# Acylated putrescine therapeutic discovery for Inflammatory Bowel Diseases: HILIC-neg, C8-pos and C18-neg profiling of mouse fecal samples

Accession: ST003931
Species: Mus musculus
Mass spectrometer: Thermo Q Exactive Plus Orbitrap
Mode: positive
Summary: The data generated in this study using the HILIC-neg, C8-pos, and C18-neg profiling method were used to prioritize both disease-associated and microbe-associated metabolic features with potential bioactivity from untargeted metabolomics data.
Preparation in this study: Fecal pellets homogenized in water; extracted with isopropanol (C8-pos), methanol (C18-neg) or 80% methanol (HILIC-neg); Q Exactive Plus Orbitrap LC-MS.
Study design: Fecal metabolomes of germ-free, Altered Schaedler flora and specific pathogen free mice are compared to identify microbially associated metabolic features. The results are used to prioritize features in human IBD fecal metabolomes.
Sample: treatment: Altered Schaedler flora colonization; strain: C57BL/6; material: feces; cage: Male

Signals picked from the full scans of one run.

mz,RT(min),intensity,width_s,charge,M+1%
880.721,10.02,2.7e5,4,1,57
858.740,10.02,2.3e5,4,1,60
540.469,10.03,5.2e5,4,1,53
656.619,10.03,4.5e5,6,-,-
663.532,10.03,4.3e5,5,1,43
341.305,10.03,3.6e5,6,-,-
571.488,10.03,2.7e5,4,1,48
657.622,10.04,2.0e5,6,-,-
815.700,10.05,4.6e5,4,1,54
367.321,10.06,2.7e5,3,1,20
638.644,10.06,2.6e5,5,-,-
626.608,10.06,9.4e5,4,1,45
823.642,10.06,7.0e5,4,1,48
640.625,10.06,5.5e5,4,1,47
818.687,10.06,3.4e5,3,1,60
660.626,10.06,2.2e5,4,1,43
591.571,10.07,5.5e5,4,1,49
861.658,10.08,8.8e5,4,1,56
856.702,10.08,4.5e5,3,1,59
749.548,10.08,2.4e5,3,1,56
744.593,10.08,2.5e5,3,1,53
575.538,10.09,1.1e6,5,1,40
553.556,10.09,8.0e5,4,1,42
636.629,10.09,5.2e5,4,1,44
682.671,10.09,4.9e5,5,1,46
658.610,10.10,2.2e5,4,1,48
704.653,10.11,4.6e5,5,-,-
568.460,10.12,3.1e5,4,-,-
648.629,10.12,4.0e5,4,1,43
712.681,10.12,3.5e5,6,1,46
584.562,10.12,2.9e5,4,1,39
734.664,10.13,3.2e5,6,1,54
628.603,10.14,2.2e5,4,1,53
540.469,10.14,3.2e5,4,-,-
650.645,10.15,5.9e5,6,1,48
522.525,10.15,8.2e5,4,1,35
672.627,10.15,7.5e5,5,1,44
716.652,10.15,2.7e5,5,-,-
694.671,10.15,2.4e5,5,-,-
620.577,10.16,5.2e5,3,1,49
527.480,10.16,4.1e5,4,1,38
577.497,10.16,3.3e5,3,-,-
657.579,10.16,3.2e5,5,1,46
572.541,10.17,3.3e5,4,1,40
538.454,10.17,4.1e5,3,1,52
569.472,10.18,3.2e5,9,1,47
662.587,10.18,2.3e5,4,1,46
601.553,10.20,9.5e5,6,1,42
579.571,10.21,5.8e5,6,1,41
596.598,10.21,3.2e5,5,1,42
654.622,10.21,3.2e5,4,1,44
624.629,10.21,3.3e5,4,1,44
397.383,10.22,3.0e5,4,1,27
567.456,10.22,1.2e6,4,1,43
535.430,10.22,2.1e5,3,-,-
1060.003,10.24,2.4e5,20,-,-
674.642,10.25,5.3e5,6,-,-
653.664,10.25,3.3e5,6,-,-
589.553,10.25,8.5e5,5,-,-
548.539,10.26,2.1e5,4,-,-
567.571,10.26,6.2e5,5,1,42
590.557,10.26,4.0e5,5,1,17
515.530,10.27,6.7e5,4,1,40
524.541,10.28,5.7e5,3,1,37
545.461,10.28,2.6e5,5,-,-
684.614,10.28,2.4e5,11,-,-
696.687,10.29,7.4e5,5,1,50
543.493,10.29,7.3e5,7,1,46
718.668,10.29,6.4e5,4,1,45
675.646,10.29,2.8e5,6,1,23
542.485,10.29,2.3e5,8,-,-
699.592,10.29,2.2e5,5,-,-
581.450,10.29,2.2e5,6,1,51
565.475,10.29,2.2e5,8,1,57
1059.000,10.32,3.0e5,18,-,-
744.593,10.32,1.2e6,4,1,56
662.623,10.32,8.1e5,4,-,-
749.548,10.32,7.9e5,3,1,52
758.609,10.32,3.3e5,3,1,55
727.566,10.32,3.1e5,3,1,61
922.738,10.32,2.1e5,6,-,-
669.537,10.33,4.0e5,4,-,-
863.674,10.33,2.9e5,4,-,-
663.627,10.34,4.8e5,3,-,-
917.721,10.34,2.8e5,7,-,-
920.732,10.34,1.2e6,6,1,53
613.571,10.34,2.9e5,3,-,-
694.670,10.34,2.1e5,7,1,56
670.541,10.34,2.1e5,3,1,30
912.765,10.34,2.1e5,5,1,58
716.653,10.34,2.1e5,6,1,45
664.660,10.37,9.3e5,4,1,52
593.586,10.37,4.9e5,6,1,45
612.600,10.37,3.3e5,3,1,24
646.649,10.37,2.2e5,3,1,54
642.639,10.37,2.1e5,3,1,37
686.642,10.38,1.0e6,4,1,50
611.597,10.38,7.8e5,4,-,-
615.569,10.38,5.1e5,7,-,-
744.629,10.38,3.8e5,4,1,53
